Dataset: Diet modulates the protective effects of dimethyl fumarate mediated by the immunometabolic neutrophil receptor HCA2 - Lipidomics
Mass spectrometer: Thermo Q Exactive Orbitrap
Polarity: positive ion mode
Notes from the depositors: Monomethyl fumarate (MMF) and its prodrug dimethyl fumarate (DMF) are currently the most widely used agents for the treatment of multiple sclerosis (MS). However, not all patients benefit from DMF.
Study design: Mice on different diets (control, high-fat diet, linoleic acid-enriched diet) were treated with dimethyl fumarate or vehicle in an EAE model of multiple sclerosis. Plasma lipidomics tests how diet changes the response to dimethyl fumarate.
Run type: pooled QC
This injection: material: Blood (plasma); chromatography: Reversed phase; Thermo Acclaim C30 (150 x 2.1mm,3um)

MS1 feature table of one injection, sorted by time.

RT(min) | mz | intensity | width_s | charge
19.70 | 1750.4044 | 2.3e6 | 30 | 1
19.70 | 1875.5231 | 2.3e6 | 11 | -
19.70 | 840.6563 | 1.8e6 | 8 | -
19.70 | 1771.4733 | 1.4e6 | 14 | -
19.70 | 937.7250 | 1.4e6 | 22 | 1
19.70 | 1745.4554 | 1.1e6 | 19 | 1
19.70 | 861.6932 | 1.1e6 | 22 | 1
19.70 | 673.5188 | 8.4e5 | 11 | -
19.74 | 1499.4087 | 8.8e6 | 11 | 1
19.74 | 1498.4077 | 5.9e6 | 11 | -
19.74 | 1502.4064 | 5.8e6 | 11 | 1
19.74 | 1001.7524 | 5.5e6 | 41 | 1
19.74 | 880.7149 | 5.1e6 | 8 | -
19.74 | 1012.8069 | 1.9e6 | 11 | 1
19.74 | 545.4557 | 1.8e6 | 19 | -
19.74 | 1043.7269 | 1.2e6 | 11 | 1
19.74 | 862.7456 | 7.8e5 | 19 | -
19.74 | 664.4561 | 4.5e5 | 33 | -
19.79 | 1752.4244 | 8.5e6 | 19 | 1
19.79 | 1778.4374 | 8.2e6 | 24 | 1
19.79 | 827.7131 | 7.0e6 | 16 | 1
19.79 | 1676.3927 | 7.0e6 | 16 | 1
19.79 | 1828.4585 | 4.9e6 | 16 | 1
19.79 | 1802.4400 | 4.6e6 | 11 | 1
19.79 | 991.7136 | 3.8e6 | 14 | 1
19.79 | 1824.5056 | 3.2e6 | 22 | -
19.79 | 1747.4732 | 3.0e6 | 14 | 1
19.79 | 865.6648 | 2.7e6 | 11 | -
19.79 | 1671.4369 | 2.5e6 | 19 | 1
19.79 | 621.4875 | 2.2e6 | 16 | 1
19.79 | 1797.4896 | 2.2e6 | 11 | 1
19.79 | 1853.4584 | 1.7e6 | 14 | -
19.79 | 918.8102 | 1.2e6 | 33 | -
19.79 | 892.7917 | 9.6e5 | 30 | -
19.83 | 1728.4251 | 9.6e6 | 27 | 1
19.83 | 891.6830 | 3.9e6 | 11 | -
19.83 | 912.7786 | 2.1e6 | 25 | 1
19.88 | 1723.4704 | 5.6e6 | 22 | 1
19.88 | 1147.6602 | 4.7e5 | 16 | -
19.92 | 780.7075 | 1.4e7 | 14 | 1
19.92 | 917.6972 | 1.1e7 | 11 | 1
19.92 | 1749.4883 | 1.0e7 | 19 | 1
19.92 | 882.7538 | 1.0e7 | 16 | 1
19.92 | 938.7924 | 9.5e6 | 11 | -
19.92 | 937.7943 | 8.1e6 | 14 | -
19.92 | 897.8657 | 6.9e6 | 14 | -
19.92 | 969.7146 | 5.3e6 | 16 | 1
19.92 | 571.4714 | 3.6e6 | 14 | 1
19.92 | 914.7774 | 3.2e6 | 14 | 1
19.92 | 785.6607 | 2.6e6 | 14 | 1
19.92 | 1105.6849 | 2.6e6 | 11 | 1
19.92 | 940.7931 | 2.1e6 | 14 | -
19.92 | 888.7669 | 1.9e6 | 14 | 1
19.92 | 1639.3860 | 1.9e6 | 8 | -
19.92 | 682.6125 | 1.8e6 | 11 | -
19.92 | 1173.6757 | 1.8e6 | 11 | -
19.92 | 1665.4002 | 1.7e6 | 14 | -
19.92 | 563.5028 | 1.1e6 | 16 | -
19.92 | 535.4718 | 9.7e5 | 19 | -
19.92 | 1638.3807 | 9.3e5 | 11 | -
19.92 | 985.8014 | 8.2e5 | 19 | -
19.92 | 960.6836 | 7.8e5 | 16 | -
19.96 | 908.7688 | 1.2e7 | 27 | 1
19.96 | 806.7225 | 9.6e6 | 19 | 1
19.96 | 754.6909 | 9.1e6 | 14 | 1
19.96 | 1574.4277 | 7.4e6 | 11 | 1
19.96 | 1572.4279 | 5.5e6 | 8 | -
19.96 | 649.5188 | 4.7e6 | 30 | -
19.96 | 1027.7740 | 2.0e6 | 14 | 1
19.96 | 759.6464 | 1.8e6 | 14 | 1
19.96 | 537.4871 | 1.2e6 | 16 | -
19.96 | 1048.9125 | 1.0e6 | 11 | -
19.96 | 509.4560 | 9.7e5 | 16 | -
19.96 | 967.8103 | 8.7e5 | 19 | -
19.96 | 919.8120 | 7.7e5 | 24 | -
19.96 | 1686.4648 | 6.3e5 | 14 | -
20.01 | 1825.5192 | 1.3e7 | 14 | 1
20.01 | 1799.5060 | 1.3e7 | 14 | 1
20.01 | 647.5026 | 9.0e6 | 14 | 1
20.01 | 1854.4671 | 7.1e6 | 11 | 1
20.01 | 1849.5226 | 6.2e6 | 11 | 1
20.01 | 1880.4892 | 5.8e6 | 11 | 1
20.01 | 988.8085 | 4.8e6 | 14 | -
20.01 | 920.6739 | 4.8e6 | 11 | -
20.01 | 1773.4884 | 4.8e6 | 24 | 1
20.01 | 1875.5391 | 4.6e6 | 11 | 1
20.01 | 1019.7295 | 3.3e6 | 14 | 1
20.01 | 987.8126 | 2.8e6 | 16 | -
20.01 | 871.8464 | 1.9e6 | 22 | -
20.01 | 1690.4098 | 1.1e6 | 16 | -
20.01 | 1901.5470 | 8.2e5 | 19 | 1
20.06 | 832.7382 | 1.3e7 | 19 | 1
20.06 | 967.7148 | 6.1e6 | 14 | 1
20.06 | 942.7022 | 2.6e6 | 14 | -
20.06 | 811.6759 | 1.5e6 | 16 | 1
20.06 | 1906.5026 | 1.2e6 | 14 | 1
20.06 | 984.7979 | 1.1e6 | 22 | -
20.06 | 990.8135 | 9.3e5 | 30 | -
20.10 | 1003.7706 | 1.0e7 | 14 | 1
20.10 | 863.7097 | 9.4e6 | 11 | -
20.10 | 889.7258 | 6.3e6 | 8 | -
20.10 | 1075.9152 | 4.1e6 | 19 | 1
20.10 | 587.5031 | 2.1e6 | 11 | -
20.10 | 1793.4628 | 1.9e6 | 14 | -
20.10 | 1742.4388 | 1.8e6 | 8 | -
20.10 | 913.7243 | 1.7e6 | 25 | -
20.10 | 1716.4246 | 1.5e6 | 11 | -
20.10 | 562.4905 | 1.4e6 | 11 | -
20.15 | 943.7093 | 4.6e6 | 22 | 1
20.15 | 1023.8838 | 1.3e6 | 14 | -
20.20 | 934.7843 | 1.3e7 | 19 | 1
20.20 | 1828.5403 | 1.3e7 | 11 | -
20.20 | 1647.4464 | 1.0e7 | 14 | 1
20.20 | 1833.4905 | 9.7e6 | 22 | -
20.20 | 964.8114 | 4.2e6 | 14 | -
20.20 | 995.7312 | 3.2e6 | 11 | -
20.20 | 1853.5445 | 2.9e6 | 30 | 1
20.20 | 893.6828 | 1.3e6 | 11 | -
20.25 | 922.8820 | 9.7e6 | 30 | -
20.25 | 1653.3976 | 9.3e6 | 11 | -
20.25 | 960.8000 | 4.8e6 | 19 | 1
20.25 | 803.7107 | 4.2e6 | 11 | -
20.25 | 1049.8977 | 2.7e6 | 25 | 1
20.25 | 1879.5605 | 1.4e6 | 30 | -
20.29 | 1024.8314 | 1.4e7 | 13 | 1
20.29 | 829.7279 | 1.1e7 | 11 | 1
20.29 | 467.4091 | 9.6e6 | 11 | -
20.33 | 1722.4676 | 5.6e6 | 11 | 1
20.38 | 872.6581 | 8.3e6 | 11 | -
20.38 | 940.8082 | 7.4e6 | 14 | 1
20.38 | 837.7329 | 3.6e6 | 13 | -
20.42 | 1777.5210 | 1.3e7 | 22 | 1
20.42 | 1829.5521 | 1.1e7 | 16 | 1
20.42 | 914.7971 | 7.3e6 | 16 | 1
20.42 | 893.7010 | 5.7e6 | 16 | 1
20.47 | 1783.4715 | 1.3e7 | 19 | -
20.47 | 1808.4864 | 1.2e7 | 16 | 1
20.47 | 649.5190 | 1.0e7 | 14 | 1
20.47 | 1834.5034 | 8.5e6 | 16 | 1
20.47 | 1855.5667 | 3.2e6 | 22 | 1
20.47 | 920.7187 | 3.0e6 | 19 | -
20.47 | 972.7321 | 2.8e6 | 19 | -
20.51 | 782.7237 | 1.2e7 | 11 | 1
20.51 | 979.7725 | 8.8e6 | 17 | 1
20.51 | 1720.4600 | 4.9e6 | 11 | 1
20.51 | 1860.5149 | 3.3e6 | 17 | 1
20.51 | 1696.4506 | 1.8e6 | 11 | -
20.56 | 936.8004 | 1.3e7 | 19 | 1
20.56 | 891.7420 | 8.3e6 | 11 | -
20.56 | 839.7107 | 6.8e6 | 11 | -
20.56 | 563.5037 | 6.6e6 | 14 | 1
20.56 | 561.4876 | 5.7e6 | 11 | -
20.56 | 1006.7923 | 2.9e6 | 11 | -
20.56 | 537.4881 | 2.8e6 | 11 | -
20.61 | 928.8133 | 1.4e7 | 11 | -
20.61 | 1077.9303 | 1.0e7 | 19 | 1
20.61 | 651.5348 | 7.4e6 | 11 | -
20.61 | 1767.5346 | 5.4e6 | 9 | -
20.61 | 589.5194 | 5.0e6 | 14 | -
20.61 | 1863.5396 | 4.9e6 | 14 | -
20.61 | 1769.5474 | 4.2e6 | 19 | -
20.61 | 909.7816 | 4.0e6 | 14 | -
20.61 | 962.8165 | 3.9e6 | 17 | 1
20.61 | 997.7427 | 2.7e6 | 9 | -
20.66 | 1716.5082 | 1.3e7 | 8 | 1
20.66 | 1741.5195 | 1.2e7 | 16 | 1
20.66 | 1703.5071 | 8.9e6 | 11 | 1
20.66 | 1026.8481 | 8.2e6 | 19 | 1
20.66 | 1051.9142 | 6.0e6 | 16 | 1
20.66 | 954.8320 | 3.6e6 | 13 | -
20.66 | 869.7609 | 1.6e6 | 11 | -
20.70 | 831.7444 | 8.5e6 | 10 | 1
20.70 | 801.6933 | 6.6e6 | 18 | -
20.70 | 606.5448 | 1.8e6 | 13 | -
20.75 | 521.4567 | 5.7e6 | 18 | -
20.75 | 495.4413 | 5.7e6 | 13 | -
20.78 | 916.8105 | 1.0e7 | 13 | -
20.78 | 1834.5890 | 5.9e6 | 18 | -
20.83 | 630.5531 | 5.0e6 | 16 | -
20.83 | 947.7293 | 3.4e6 | 15 | -
20.87 | 1002.8459 | 1.3e7 | 35 | 1
20.87 | 938.8175 | 1.3e7 | 18 | 1
20.87 | 1719.5364 | 8.6e6 | 11 | -
20.87 | 942.8284 | 6.0e6 | 16 | 1
20.87 | 921.7304 | 4.6e6 | 13 | -
20.87 | 1028.8620 | 3.6e6 | 21 | 1
20.87 | 973.7410 | 3.1e6 | 24 | -
20.91 | 589.5191 | 1.3e7 | 14 | 1
20.91 | 909.7929 | 1.2e7 | 11 | 1
20.91 | 930.8278 | 8.9e6 | 13 | -
20.91 | 1840.5490 | 7.3e6 | 11 | -
20.91 | 653.5501 | 7.1e6 | 13 | -
20.91 | 1745.5541 | 6.7e6 | 18 | -
20.91 | 1721.5451 | 6.0e6 | 16 | -
20.91 | 1835.5947 | 5.7e6 | 13 | 1
20.91 | 1771.5673 | 5.0e6 | 24 | -
20.91 | 964.8344 | 4.7e6 | 11 | 1
20.96 | 983.8028 | 9.1e6 | 16 | -
21.01 | 1604.3573 | 1.2e7 | 8 | 1
21.01 | 702.6189 | 9.7e6 | 11 | -
